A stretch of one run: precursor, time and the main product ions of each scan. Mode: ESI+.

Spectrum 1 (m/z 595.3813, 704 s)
595.380 / 999 | 226.954 / 314 | 525.285 / 280 | 294.938 / 152 | 593.334 / 123 | 199.095 / 107 | 243.112 / 91 | 592.485 / 91 | 158.964 / 88 | 483.540 / 88 | 202.080 / 86 | 457.323 / 85 | 549.292 / 85 | 320.877 / 81 | 469.274 / 79 | 529.802 / 79 | 524.893 / 78 | 529.344 / 78 | 553.447 / 78 | 111.037 / 74 | 362.916 / 74 | 363.926 / 74

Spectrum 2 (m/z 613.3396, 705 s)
613.337 / 999 | 492.593 / 157 | 611.347 / 155 | 611.329 / 131 | 610.414 / 127 | 151.092 / 122 | 377.147 / 114 | 576.369 / 111 | 312.293 / 107 | 379.917 / 107 | 577.895 / 105 | 122.101 / 103 | 265.959 / 101 | 530.540 / 101 | 584.377 / 101 | 282.316 / 98 | 338.350 / 98 | 381.384 / 98 | 443.091 / 98 | 544.524 / 98 | 609.386 / 98 | 226.947 / 96

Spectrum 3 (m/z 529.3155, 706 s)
226.954 / 999 | 529.316 / 553 | 527.289 / 324 | 526.296 / 238 | 527.397 / 208 | 362.929 / 191 | 525.292 / 133 | 158.961 / 124 | 527.358 / 114 | 392.074 / 111 | 518.440 / 109 | 515.715 / 105 | 526.854 / 103 | 498.905 / 99 | 129.986 / 95 | 170.092 / 95 | 395.205 / 92 | 390.853 / 88 | 163.110 / 86 | 496.326 / 86 | 458.947 / 84 | 348.133 / 82

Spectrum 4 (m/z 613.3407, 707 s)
613.340 / 999 | 611.438 / 103 | 577.892 / 101 | 355.078 / 93 | 578.327 / 90 | 330.301 / 83 | 284.300 / 77 | 282.307 / 73 | 226.956 / 72 | 283.264 / 72 | 339.978 / 72 | 609.667 / 72 | 134.998 / 68 | 270.976 / 67 | 344.271 / 65 | 590.950 / 65 | 481.273 / 64 | 611.563 / 64 | 476.173 / 62 | 530.335 / 62 | 610.365 / 62 | 269.069 / 60

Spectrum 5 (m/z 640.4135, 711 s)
640.408 / 999 | 265.964 / 270 | 226.953 / 240 | 638.663 / 183 | 638.391 / 165 | 569.320 / 160 | 570.303 / 158 | 497.284 / 139 | 636.434 / 126 | 185.084 / 119 | 136.112 / 112 | 620.582 / 110 | 130.035 / 107 | 592.308 / 107 | 171.058 / 105 | 638.457 / 105 | 259.238 / 103 | 440.965 / 103 | 619.423 / 103 | 108.086 / 101 | 366.349 / 101 | 432.915 / 98

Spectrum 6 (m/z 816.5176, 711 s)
816.513 / 999 | 812.464 / 398 | 813.470 / 325 | 226.952 / 297 | 362.923 / 258 | 300.987 / 159 | 814.449 / 148 | 801.868 / 141 | 165.023 / 135 | 216.919 / 130 | 686.430 / 130 | 584.237 / 128 | 324.976 / 122 | 601.469 / 122 | 209.042 / 120 | 271.218 / 120 | 522.600 / 120 | 712.415 / 117 | 456.846 / 115 | 106.955 / 112 | 275.274 / 112 | 611.316 / 112

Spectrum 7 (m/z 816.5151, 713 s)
816.517 / 999 | 813.465 / 707 | 362.928 / 457 | 812.460 / 344 | 226.949 / 329 | 340.009 / 225 | 449.224 / 198 | 271.171 / 183 | 385.229 / 183 | 781.521 / 183 | 202.997 / 180 | 516.938 / 180 | 813.555 / 180 | 190.124 / 176 | 558.457 / 176 | 727.446 / 176 | 585.237 / 172 | 135.030 / 168 | 187.038 / 168 | 515.898 / 168 | 767.469 / 168 | 151.134 / 165

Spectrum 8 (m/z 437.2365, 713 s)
437.235 / 999 | 435.267 / 44 | 195.127 / 31 | 371.165 / 30 | 320.851 / 30 | 247.138 / 27 | 321.861 / 26 | 434.293 / 26 | 197.973 / 25 | 388.871 / 24 | 226.961 / 23 | 434.178 / 22 | 435.199 / 22 | 158.967 / 22 | 371.225 / 21 | 349.191 / 20 | 395.385 / 20 | 421.356 / 20 | 301.132 / 19 | 435.341 / 19 | 293.060 / 19 | 368.179 / 19

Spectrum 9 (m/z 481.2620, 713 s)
481.262 / 999 | 441.295 / 200 | 479.245 / 103 | 478.476 / 77 | 442.297 / 68 | 166.166 / 64 | 242.281 / 62 | 275.158 / 60 | 243.944 / 59 | 315.162 / 58 | 395.203 / 56 | 411.313 / 54 | 374.184 / 53 | 442.332 / 53 | 230.256 / 51 | 282.305 / 50 | 254.285 / 47 | 296.330 / 47 | 441.128 / 47 | 451.835 / 47 | 324.358 / 46 | 137.133 / 45

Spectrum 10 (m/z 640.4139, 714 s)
640.411 / 999 | 637.414 / 187 | 553.301 / 153 | 569.322 / 148 | 398.228 / 146 | 271.148 / 141 | 224.888 / 138 | 441.307 / 138 | 638.682 / 138 | 230.987 / 129 | 275.145 / 129 | 379.190 / 126 | 478.541 / 126 | 638.630 / 124 | 369.230 / 121 | 300.976 / 119 | 636.910 / 116 | 514.827 / 112 | 531.351 / 112 | 120.075 / 109 | 136.119 / 109 | 283.264 / 109

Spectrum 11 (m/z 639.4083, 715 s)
639.408 / 999 | 637.398 / 183 | 569.317 / 138 | 431.755 / 93 | 226.951 / 89 | 240.271 / 87 | 570.354 / 87 | 435.265 / 84 | 209.148 / 81 | 470.274 / 81 | 570.309 / 81 | 255.187 / 79 | 401.970 / 79 | 165.090 / 76 | 419.234 / 71 | 573.124 / 71 | 461.202 / 70 | 469.260 / 70 | 504.958 / 70 | 464.963 / 68 | 559.253 / 68 | 632.392 / 68

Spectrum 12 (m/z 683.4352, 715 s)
683.432 / 999 | 613.348 / 82 | 158.963 / 76 | 494.569 / 74 | 226.954 / 69 | 495.271 / 57 | 482.288 / 52 | 574.649 / 52 | 630.422 / 50 | 681.418 / 50 | 629.423 / 49 | 680.539 / 48 | 146.984 / 46 | 546.770 / 46 | 245.108 / 43 | 607.389 / 43 | 542.520 / 42 | 617.431 / 42 | 470.477 / 41 | 271.151 / 40 | 284.214 / 40 | 372.161 / 40

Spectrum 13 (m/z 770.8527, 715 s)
226.952 / 999 | 430.914 / 544 | 498.897 / 315 | 158.963 / 312 | 634.876 / 271 | 566.887 / 248 | 227.952 / 218 | 362.928 / 218 | 767.475 / 176 | 767.521 / 173 | 365.069 / 159 | 670.477 / 159 | 768.468 / 156 | 565.478 / 151 | 264.128 / 145 | 400.328 / 142 | 475.194 / 142 | 767.238 / 142 | 108.083 / 137 | 768.814 / 134 | 664.763 / 131 | 737.454 / 131

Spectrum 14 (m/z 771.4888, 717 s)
771.485 / 999 | 362.921 / 450 | 430.911 / 391 | 226.951 / 340 | 158.964 / 326 | 498.898 / 285 | 566.890 / 169 | 634.880 / 133 | 265.959 / 125 | 740.192 / 101 | 500.928 / 99 | 634.968 / 90 | 702.859 / 90 | 227.960 / 80 | 567.889 / 80 | 769.569 / 80 | 502.957 / 79 | 594.907 / 79 | 108.082 / 77 | 768.829 / 77 | 563.837 / 74 | 183.104 / 73

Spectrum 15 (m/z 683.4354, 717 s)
683.431 / 999 | 618.419 / 216 | 614.348 / 198 | 430.920 / 109 | 545.677 / 99 | 122.096 / 94 | 613.340 / 92 | 320.869 / 89 | 283.983 / 86 | 528.377 / 84 | 597.375 / 84 | 606.526 / 84 | 572.452 / 83 | 615.319 / 81 | 552.332 / 78 | 105.069 / 76 | 307.171 / 76 | 430.884 / 76 | 534.751 / 76 | 680.564 / 76 | 681.475 / 76 | 681.608 / 74

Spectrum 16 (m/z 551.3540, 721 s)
508.543 / 999 | 551.355 / 743 | 481.256 / 390 | 509.549 / 332 | 282.312 / 163 | 503.257 / 142 | 482.258 / 118 | 171.068 / 106 | 464.521 / 95 | 467.197 / 90 | 548.369 / 90 | 511.584 / 85 | 506.443 / 84 | 548.505 / 84 | 519.919 / 82 | 279.087 / 81 | 416.987 / 79 | 517.227 / 79 | 458.112 / 77 | 463.256 / 77 | 254.288 / 76 | 271.318 / 74

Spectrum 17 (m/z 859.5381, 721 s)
859.533 / 999 | 226.949 / 264 | 362.927 / 169 | 634.906 / 141 | 494.571 / 135 | 856.652 / 135 | 216.920 / 127 | 430.915 / 127 | 857.523 / 125 | 788.499 / 119 | 810.738 / 105 | 857.786 / 103 | 264.931 / 99 | 218.098 / 97 | 265.959 / 91 | 401.933 / 91 | 518.840 / 91 | 347.214 / 89 | 535.284 / 89 | 620.119 / 89 | 227.957 / 87 | 294.936 / 87

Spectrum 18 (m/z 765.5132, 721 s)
765.508 / 999 | 226.951 / 483 | 589.471 / 340 | 430.919 / 337 | 498.897 / 311 | 763.527 / 204 | 257.103 / 180 | 481.272 / 165 | 362.920 / 153 | 512.291 / 144 | 566.882 / 140 | 484.286 / 133 | 511.286 / 133 | 483.287 / 129 | 553.370 / 127 | 534.331 / 112 | 699.483 / 112 | 497.964 / 103 | 361.878 / 101 | 423.278 / 101 | 698.473 / 101 | 591.478 / 99

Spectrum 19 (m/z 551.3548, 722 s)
508.545 / 999 | 551.354 / 888 | 481.262 / 256 | 509.548 / 247 | 548.578 / 129 | 482.266 / 116 | 254.285 / 100 | 549.411 / 88 | 465.253 / 85 | 510.550 / 80 | 549.510 / 68 | 171.064 / 66 | 482.548 / 63 | 548.384 / 59 | 265.003 / 58 | 268.296 / 58 | 549.328 / 58 | 375.195 / 55 | 509.770 / 55 | 436.485 / 52 | 548.440 / 52 | 548.635 / 52

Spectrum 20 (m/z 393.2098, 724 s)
393.210 / 999 | 226.951 / 98 | 158.963 / 61 | 323.177 / 45 | 216.925 / 44 | 391.161 / 44 | 324.987 / 41 | 183.003 / 34 | 349.333 / 34 | 390.192 / 32 | 271.051 / 32 | 390.252 / 25

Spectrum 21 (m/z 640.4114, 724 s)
640.412 / 999 | 569.319 / 496 | 158.962 / 285 | 375.199 / 252 | 638.419 / 248 | 333.186 / 235 | 426.377 / 235 | 570.318 / 235 | 430.922 / 227 | 226.956 / 222 | 171.059 / 218 | 638.589 / 214 | 265.960 / 210 | 129.990 / 202 | 607.882 / 202 | 156.075 / 193 | 369.235 / 193 | 188.069 / 189 | 279.987 / 189 | 508.145 / 185 | 508.939 / 185 | 229.982 / 181

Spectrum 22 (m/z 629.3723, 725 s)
122.097 / 999 | 629.371 / 500 | 627.368 / 175 | 123.102 / 161 | 226.952 / 152 | 627.332 / 119 | 109.108 / 104 | 507.161 / 100 | 627.562 / 98 | 293.704 / 96 | 517.848 / 94 | 299.156 / 92 | 363.167 / 92 | 596.335 / 92 | 267.122 / 90 | 199.123 / 86 | 362.925 / 86 | 595.869 / 86 | 107.066 / 85 | 564.835 / 83 | 380.241 / 81 | 525.308 / 81

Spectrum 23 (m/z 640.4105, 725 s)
640.411 / 999 | 226.949 / 230 | 553.296 / 214 | 437.149 / 205 | 569.326 / 164 | 637.390 / 158 | 265.969 / 150 | 638.655 / 150 | 285.844 / 147 | 371.160 / 144 | 443.308 / 142 | 637.435 / 142 | 129.990 / 139 | 136.113 / 139 | 300.890 / 139 | 365.047 / 133 | 233.916 / 130 | 336.091 / 130 | 557.579 / 130 | 267.266 / 125 | 573.334 / 125 | 593.316 / 125

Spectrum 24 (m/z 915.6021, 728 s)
915.597 / 999 | 226.954 / 205 | 495.568 / 120 | 494.566 / 110 | 659.294 / 101 | 301.146 / 93 | 439.140 / 90 | 659.370 / 87 | 471.928 / 84 | 713.354 / 82 | 638.236 / 79 | 567.894 / 77 | 265.955 / 74 | 780.865 / 74 | 200.952 / 72 | 550.705 / 72 | 255.181 / 71 | 430.908 / 71 | 477.257 / 71 | 770.842 / 71 | 187.060 / 69 | 247.210 / 69

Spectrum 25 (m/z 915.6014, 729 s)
915.598 / 999 | 362.936 / 249 | 659.368 / 230 | 494.569 / 183 | 158.968 / 181 | 226.952 / 141 | 661.362 / 110 | 846.838 / 108 | 393.918 / 102 | 257.105 / 91 | 197.981 / 90 | 309.264 / 86 | 365.141 / 86 | 496.664 / 86 | 899.996 / 86 | 482.555 / 84 | 616.215 / 82 | 752.370 / 82 | 159.150 / 80 | 265.961 / 80 | 566.898 / 80 | 671.745 / 80

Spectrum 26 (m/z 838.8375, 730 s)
226.952 / 999 | 566.883 / 371 | 265.961 / 293 | 362.923 / 283 | 430.912 / 201 | 158.965 / 184 | 702.865 / 180 | 836.516 / 172 | 227.953 / 165 | 634.872 / 157 | 703.856 / 151 | 567.894 / 149 | 771.482 / 149 | 838.837 / 147 | 294.941 / 142 | 472.902 / 128 | 299.139 / 126 | 146.063 / 121 | 566.951 / 117 | 719.897 / 117 | 313.281 / 115 | 327.243 / 111

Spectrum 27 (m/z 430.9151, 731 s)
226.951 / 999 | 158.963 / 231 | 429.313 / 170 | 428.236 / 121 | 227.959 / 107 | 429.165 / 102 | 415.247 / 95 | 133.087 / 93 | 294.939 / 90 | 303.066 / 86 | 362.927 / 86 | 305.990 / 82 | 293.218 / 73 | 359.146 / 73 | 317.126 / 72 | 199.168 / 70 | 292.961 / 67 | 352.288 / 66 | 361.171 / 66 | 311.299 / 64 | 295.033 / 61 | 90.980 / 58

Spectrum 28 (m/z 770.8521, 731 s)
226.952 / 999 | 362.924 / 355 | 634.872 / 329 | 566.888 / 207 | 498.902 / 195 | 702.868 / 195 | 770.857 / 163 | 430.917 / 162 | 294.942 / 116 | 768.566 / 116 | 158.964 / 112 | 197.976 / 102 | 637.066 / 77 | 767.628 / 75 | 768.644 / 75 | 703.808 / 73 | 270.978 / 69 | 569.300 / 66 | 605.879 / 65 | 265.961 / 64 | 291.889 / 62 | 686.439 / 61

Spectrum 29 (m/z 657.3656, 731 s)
657.359 / 999 | 265.964 / 180 | 446.359 / 163 | 343.262 / 136 | 430.922 / 123 | 314.982 / 121 | 524.822 / 121 | 226.948 / 115 | 359.282 / 110 | 375.251 / 110 | 655.336 / 108 | 588.560 / 102 | 537.918 / 98 | 350.941 / 93 | 451.150 / 93 | 522.838 / 93 | 594.373 / 93 | 639.555 / 93 | 150.132 / 91 | 255.235 / 91 | 135.109 / 89 | 189.083 / 89

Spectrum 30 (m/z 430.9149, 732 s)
226.952 / 999 | 429.320 / 198 | 158.966 / 175 | 227.006 / 50 | 311.291 / 49 | 429.169 / 45 | 160.979 / 41 | 428.735 / 40

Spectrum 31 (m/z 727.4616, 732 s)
727.460 / 999 | 725.519 / 415 | 685.435 / 228 | 226.953 / 194 | 686.442 / 156 | 469.286 / 131 | 657.352 / 115 | 521.156 / 85 | 499.304 / 80 | 724.643 / 76 | 141.061 / 72 | 453.892 / 71 | 725.769 / 70 | 421.316 / 67 | 431.922 / 67 | 278.115 / 66 | 268.961 / 62 | 300.998 / 62 | 656.468 / 61 | 213.111 / 59 | 439.337 / 59 | 269.957 / 58

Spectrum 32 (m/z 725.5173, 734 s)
725.516 / 999 | 685.433 / 237 | 497.306 / 159 | 469.275 / 121 | 265.962 / 48 | 470.272 / 47 | 524.828 / 47 | 297.286 / 46 | 226.945 / 44 | 722.519 / 44 | 362.927 / 43 | 723.142 / 40 | 81.888 / 39 | 214.125 / 38 | 217.121 / 38 | 177.111 / 36 | 183.067 / 36 | 592.812 / 36 | 243.279 / 35 | 302.241 / 34 | 686.689 / 34 | 685.568 / 33

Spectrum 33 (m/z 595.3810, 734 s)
595.380 / 999 | 525.288 / 123 | 526.294 / 97 | 509.274 / 84 | 547.272 / 83 | 158.959 / 80 | 593.379 / 78 | 254.285 / 68 | 506.564 / 67 | 204.990 / 66 | 492.544 / 65 | 282.314 / 64 | 356.213 / 62 | 461.044 / 62 | 593.511 / 62 | 161.021 / 60 | 324.326 / 56 | 155.069 / 55 | 182.894 / 55 | 458.940 / 55 | 388.859 / 52 | 283.319 / 51

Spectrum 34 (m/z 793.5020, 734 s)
725.516 / 999 | 727.519 / 301 | 726.522 / 300 | 470.277 / 244 | 281.064 / 185 | 226.953 / 179 | 790.480 / 136 | 728.458 / 118 | 498.387 / 116 | 727.452 / 116 | 375.251 / 114 | 469.282 / 114 | 791.472 / 114 | 147.958 / 112 | 397.843 / 102 | 320.868 / 97 | 185.043 / 95 | 191.179 / 95 | 129.985 / 93 | 134.116 / 93 | 383.294 / 93 | 497.303 / 93

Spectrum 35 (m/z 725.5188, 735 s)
725.516 / 999 | 469.278 / 173 | 685.431 / 110 | 497.309 / 106 | 470.279 / 73 | 185.049 / 68 | 211.204 / 54 | 564.475 / 51 | 471.280 / 49 | 686.426 / 49 | 320.861 / 48 | 243.085 / 45 | 349.183 / 40 | 687.444 / 40 | 657.364 / 33 | 543.383 / 31 | 284.815 / 31 | 350.188 / 30 | 639.001 / 30 | 229.052 / 29 | 314.272 / 29 | 351.332 / 29

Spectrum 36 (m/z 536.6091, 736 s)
536.610 / 999 | 265.960 / 190 | 284.326 / 156 | 404.932 / 127 | 453.778 / 126 | 534.551 / 117 | 533.546 / 108 | 112.114 / 99 | 493.543 / 91 | 284.290 / 90 | 264.879 / 88 | 300.983 / 86 | 352.400 / 86 | 197.981 / 84 | 493.074 / 84 | 494.533 / 84 | 270.313 / 82 | 266.002 / 81 | 359.172 / 81 | 534.291 / 81 | 451.124 / 79 | 158.962 / 77

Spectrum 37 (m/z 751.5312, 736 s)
709.380 / 999 | 711.380 / 423 | 710.384 / 387 | 751.529 / 358 | 712.380 / 258 | 713.382 / 115 | 497.306 / 94 | 747.849 / 81 | 693.346 / 74 | 158.964 / 70 | 748.418 / 65 | 362.927 / 62 | 226.956 / 60 | 747.656 / 60 | 696.355 / 55 | 711.467 / 54 | 566.881 / 51 | 702.870 / 51 | 265.969 / 50 | 536.441 / 40 | 712.079 / 40

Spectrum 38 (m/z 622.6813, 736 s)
317.054 / 999 | 579.286 / 678 | 523.223 / 570 | 335.067 / 398 | 318.059 / 315 | 622.684 / 256 | 580.289 / 250 | 315.054 / 245 | 316.060 / 245 | 522.221 / 198 | 521.220 / 192 | 524.227 / 186 | 619.431 / 144 | 336.064 / 131 | 191.145 / 126 | 282.317 / 125 | 333.067 / 120 | 578.291 / 117 | 582.470 / 109 | 158.965 / 97 | 334.072 / 97 | 564.258 / 95

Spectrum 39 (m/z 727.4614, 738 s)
727.461 / 999 | 685.437 / 265 | 686.447 / 225 | 725.522 / 190 | 226.953 / 160 | 469.270 / 107 | 657.374 / 107 | 725.625 / 99 | 723.434 / 83 | 456.863 / 82 | 263.153 / 81 | 725.446 / 79 | 265.960 / 78 | 658.382 / 76 | 293.207 / 73 | 128.960 / 72 | 555.437 / 72 | 331.198 / 71 | 368.127 / 69 | 703.451 / 69 | 718.736 / 68 | 447.902 / 66

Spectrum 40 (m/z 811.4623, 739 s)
811.462 / 999 | 583.255 / 197 | 555.219 / 159 | 556.240 / 112 | 584.256 / 102 | 265.968 / 97 | 329.025 / 92 | 537.911 / 73 | 195.183 / 70 | 270.977 / 70 | 226.952 / 69 | 243.942 / 69 | 323.028 / 69 | 498.921 / 65 | 606.904 / 64 | 150.128 / 62 | 284.266 / 62 | 747.506 / 62 | 129.991 / 60 | 327.234 / 59 | 362.933 / 55 | 746.414 / 55

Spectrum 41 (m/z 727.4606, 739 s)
727.463 / 999 | 725.513 / 403 | 685.442 / 345 | 226.952 / 132 | 549.484 / 105 | 725.440 / 102 | 158.963 / 76 | 686.446 / 76 | 725.367 / 73 | 320.864 / 71 | 311.222 / 66 | 687.453 / 66 | 300.988 / 60 | 475.327 / 58 | 469.392 / 56 | 273.175 / 55 | 329.235 / 55 | 502.330 / 55 | 301.137 / 54 | 725.664 / 54 | 442.309 / 52 | 659.383 / 52

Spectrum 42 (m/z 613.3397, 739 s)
613.345 / 999 | 611.400 / 301 | 226.952 / 262 | 609.385 / 158 | 609.680 / 158 | 610.408 / 158 | 611.653 / 126 | 161.123 / 124 | 107.968 / 121 | 228.094 / 119 | 610.368 / 117 | 579.318 / 113 | 315.068 / 106 | 319.219 / 102 | 564.611 / 102 | 393.217 / 100 | 339.263 / 97 | 545.410 / 95 | 609.491 / 95 | 489.362 / 93 | 506.567 / 91 | 158.970 / 87

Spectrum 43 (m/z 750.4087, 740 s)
709.381 / 999 | 711.382 / 529 | 710.385 / 528 | 712.385 / 208 | 693.344 / 50 | 694.351 / 41 | 713.390 / 41

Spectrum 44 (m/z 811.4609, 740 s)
811.467 / 999 | 583.252 / 258 | 555.222 / 210 | 158.960 / 112 | 226.953 / 84 | 605.897 / 79 | 566.896 / 71 | 265.962 / 69 | 747.505 / 66 | 469.924 / 55 | 809.535 / 54 | 378.893 / 51 | 112.876 / 49 | 470.915 / 49 | 533.134 / 48 | 558.112 / 48 | 585.254 / 48 | 329.021 / 47 | 537.909 / 47 | 765.632 / 47 | 273.170 / 46 | 218.914 / 45

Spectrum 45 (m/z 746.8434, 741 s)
709.382 / 999 | 710.386 / 388 | 711.379 / 135 | 693.349 / 54 | 746.849 / 42

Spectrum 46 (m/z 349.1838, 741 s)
349.183 / 999 | 347.158 / 73 | 127.003 / 59 | 160.126 / 45 | 209.108 / 45 | 163.152 / 43 | 217.101 / 39 | 129.987 / 37 | 285.272 / 36 | 347.256 / 36

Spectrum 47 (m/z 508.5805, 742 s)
508.578 / 999 | 506.560 / 92 | 438.251 / 90 | 284.292 / 80 | 421.214 / 74 | 505.531 / 73 | 254.283 / 70 | 464.507 / 70 | 441.295 / 65 | 378.938 / 62 | 327.354 / 57 | 216.097 / 54 | 271.342 / 53 | 237.031 / 52 | 243.118 / 52 | 270.287 / 52 | 310.701 / 52 | 505.320 / 52 | 381.737 / 47 | 505.826 / 46 | 370.988 / 44 | 371.172 / 44

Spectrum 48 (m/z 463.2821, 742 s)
463.280 / 999 | 226.951 / 628 | 393.206 / 433 | 293.203 / 189 | 333.214 / 182 | 411.156 / 179 | 461.281 / 172 | 461.170 / 169 | 278.290 / 166 | 325.061 / 166 | 199.097 / 156 | 217.103 / 150 | 377.185 / 150 | 158.962 / 146 | 361.155 / 146 | 415.242 / 146 | 134.097 / 143 | 420.331 / 143 | 460.156 / 143 | 290.103 / 137 | 394.219 / 137 | 226.919 / 133

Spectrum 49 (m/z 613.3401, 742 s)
613.338 / 999 | 226.955 / 143 | 609.678 / 127 | 282.315 / 121 | 345.030 / 117 | 604.503 / 115 | 258.940 / 103 | 611.448 / 103 | 108.082 / 97 | 362.909 / 97 | 554.593 / 97 | 294.940 / 95 | 482.260 / 93 | 296.333 / 91 | 278.101 / 89 | 283.334 / 87 | 197.970 / 85 | 571.419 / 83 | 578.860 / 81 | 122.094 / 79 | 263.139 / 77 | 309.989 / 77

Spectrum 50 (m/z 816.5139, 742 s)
816.512 / 999 | 226.950 / 553 | 812.463 / 530 | 813.457 / 271 | 747.507 / 255 | 814.478 / 252 | 270.982 / 236 | 589.535 / 217 | 123.121 / 214 | 301.961 / 214 | 813.632 / 214 | 420.825 / 210 | 282.128 / 202 | 786.068 / 202 | 135.004 / 198 | 442.223 / 198 | 404.348 / 194 | 448.891 / 194 | 494.547 / 194 | 120.977 / 183 | 273.184 / 183 | 550.392 / 183

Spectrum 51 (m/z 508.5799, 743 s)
508.580 / 999 | 437.234 / 146 | 441.295 / 104 | 158.962 / 85 | 461.310 / 71 | 493.556 / 68 | 265.963 / 61 | 292.267 / 61 | 255.288 / 60 | 256.263 / 60 | 199.110 / 57 | 240.269 / 56 | 229.083 / 54 | 475.659 / 54 | 236.994 / 53 | 438.238 / 53 | 506.511 / 51 | 441.228 / 50 | 259.113 / 49 | 505.314 / 49 | 443.317 / 48 | 506.547 / 48

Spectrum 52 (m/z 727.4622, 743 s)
727.458 / 999 | 685.433 / 266 | 158.966 / 174 | 686.434 / 162 | 226.949 / 115 | 723.523 / 93 | 524.829 / 92 | 725.757 / 86 | 509.598 / 81 | 725.524 / 79 | 555.260 / 76 | 404.885 / 73 | 657.298 / 72 | 725.591 / 64 | 152.153 / 61 | 154.995 / 61 | 694.929 / 61 | 308.257 / 58 | 416.099 / 58 | 431.855 / 58 | 657.363 / 58 | 108.079 / 57

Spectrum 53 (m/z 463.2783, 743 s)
226.953 / 999 | 158.966 / 496 | 439.453 / 365 | 362.928 / 333 | 191.058 / 326 | 452.279 / 313 | 165.011 / 307 | 461.147 / 294 | 344.018 / 281 | 424.086 / 281 | 432.277 / 281 | 439.729 / 274 | 325.194 / 268 | 461.291 / 268 | 335.135 / 261 | 405.229 / 255 | 460.296 / 255 | 393.211 / 248 | 422.890 / 248 | 460.359 / 248 | 156.991 / 241 | 337.164 / 241

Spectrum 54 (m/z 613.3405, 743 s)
613.340 / 999 | 610.648 / 148 | 396.851 / 99 | 549.324 / 97 | 326.322 / 95 | 505.196 / 95 | 158.977 / 92 | 357.222 / 90 | 611.323 / 86 | 177.090 / 84 | 188.984 / 84 | 520.566 / 84 | 425.242 / 82 | 135.878 / 80 | 311.923 / 80 | 318.215 / 80 | 426.409 / 80 | 493.547 / 80 | 511.253 / 80 | 568.479 / 78 | 611.400 / 78 | 218.923 / 76

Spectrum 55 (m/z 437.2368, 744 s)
437.236 / 999 | 434.288 / 48 | 300.990 / 45 | 231.104 / 37 | 217.106 / 36 | 266.966 / 36 | 193.088 / 35 | 434.431 / 35 | 184.890 / 33 | 435.070 / 32 | 435.350 / 31 | 433.660 / 31 | 239.273 / 30 | 175.085 / 29 | 315.331 / 29 | 320.887 / 29 | 398.180 / 29 | 265.962 / 28 | 302.169 / 27 | 226.943 / 27 | 419.377 / 26 | 165.008 / 26

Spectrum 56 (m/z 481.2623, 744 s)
481.261 / 999 | 441.290 / 128 | 226.948 / 84 | 281.770 / 61 | 414.277 / 59 | 256.304 / 57 | 464.525 / 54 | 254.309 / 52 | 209.038 / 50 | 242.244 / 50 | 413.342 / 50 | 344.158 / 49 | 417.431 / 49 | 260.955 / 48 | 441.349 / 48 | 465.508 / 48 | 479.242 / 48 | 240.268 / 47 | 266.124 / 47 | 325.057 / 47 | 392.198 / 46 | 395.440 / 46

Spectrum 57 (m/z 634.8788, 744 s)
226.951 / 999 | 362.922 / 744 | 430.911 / 553 | 158.962 / 423 | 498.897 / 254 | 632.487 / 196 | 265.964 / 164 | 569.309 / 162 | 431.910 / 156 | 163.002 / 122 | 570.317 / 120 | 604.889 / 116 | 129.985 / 109 | 199.839 / 105 | 275.871 / 101 | 591.288 / 101 | 224.938 / 99 | 311.305 / 99 | 355.211 / 99 | 439.340 / 99 | 600.457 / 99 | 632.877 / 99

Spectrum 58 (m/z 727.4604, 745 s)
727.456 / 999 | 685.439 / 304 | 686.433 / 237 | 226.950 / 108 | 658.375 / 92 | 725.513 / 89 | 687.442 / 82 | 625.374 / 79 | 251.048 / 77 | 572.938 / 73 | 125.110 / 70 | 660.797 / 70 | 270.976 / 68 | 321.151 / 68 | 368.355 / 68 | 446.465 / 68 | 459.895 / 68 | 134.997 / 67 | 152.021 / 67 | 495.560 / 67 | 593.392 / 67 | 724.711 / 67

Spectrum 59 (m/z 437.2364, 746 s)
437.237 / 999 | 435.136 / 41 | 435.220 / 39 | 369.157 / 35 | 392.241 / 32 | 252.906 / 30 | 327.246 / 30 | 435.294 / 30 | 162.994 / 27 | 371.209 / 27 | 226.954 / 27 | 340.339 / 27 | 293.209 / 26 | 301.169 / 26 | 215.055 / 25 | 406.218 / 25 | 352.287 / 25 | 394.977 / 25 | 411.381 / 24 | 253.872 / 23 | 368.992 / 23 | 406.716 / 23

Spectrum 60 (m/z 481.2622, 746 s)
481.261 / 999 | 254.282 / 95 | 441.293 / 77 | 429.446 / 73 | 442.297 / 61 | 243.951 / 50 | 464.500 / 49 | 127.162 / 48 | 155.183 / 46 | 479.176 / 45 | 282.315 / 43 | 451.229 / 43 | 430.432 / 41 | 446.784 / 40 | 469.928 / 40 | 240.283 / 39 | 242.931 / 39 | 200.084 / 38 | 226.252 / 38 | 230.246 / 38 | 226.951 / 37 | 268.301 / 37

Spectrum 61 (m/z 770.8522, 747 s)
226.950 / 999 | 634.870 / 310 | 566.887 / 295 | 430.913 / 286 | 498.904 / 240 | 362.927 / 234 | 768.524 / 160 | 158.961 / 149 | 702.856 / 110 | 635.876 / 104 | 770.845 / 88 | 296.933 / 82 | 108.077 / 78 | 218.272 / 78 | 629.847 / 75 | 97.952 / 74 | 162.117 / 68 | 162.997 / 68 | 438.869 / 67 | 294.933 / 65 | 367.189 / 65 | 469.924 / 65

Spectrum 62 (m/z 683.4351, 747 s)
683.432 / 999 | 226.950 / 263 | 681.422 / 135 | 430.919 / 88 | 617.550 / 84 | 320.862 / 81 | 243.124 / 79 | 226.985 / 76 | 158.962 / 73 | 184.110 / 72 | 613.342 / 72 | 522.592 / 70 | 90.977 / 69 | 397.374 / 69 | 375.239 / 67 | 331.117 / 66 | 345.159 / 66 | 429.076 / 66 | 635.322 / 64 | 498.892 / 63 | 199.089 / 61 | 207.204 / 61

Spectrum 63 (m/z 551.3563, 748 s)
551.355 / 999 | 481.263 / 322 | 548.574 / 139 | 282.318 / 103 | 548.862 / 94 | 546.030 / 86 | 186.090 / 85 | 492.840 / 85 | 226.949 / 83 | 482.270 / 83 | 175.101 / 77 | 333.948 / 75 | 518.342 / 75 | 188.101 / 71 | 298.346 / 71 | 200.095 / 69 | 549.219 / 69 | 265.963 / 68 | 240.133 / 66 | 504.251 / 66 | 549.342 / 66 | 156.074 / 65

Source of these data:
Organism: Cyanobacteria
Acquired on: maXis
Preparation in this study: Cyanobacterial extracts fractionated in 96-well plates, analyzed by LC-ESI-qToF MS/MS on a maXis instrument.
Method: LC-ESI-qToF MS/MS, maXis
Dataset: Cyanobacteria
Accession: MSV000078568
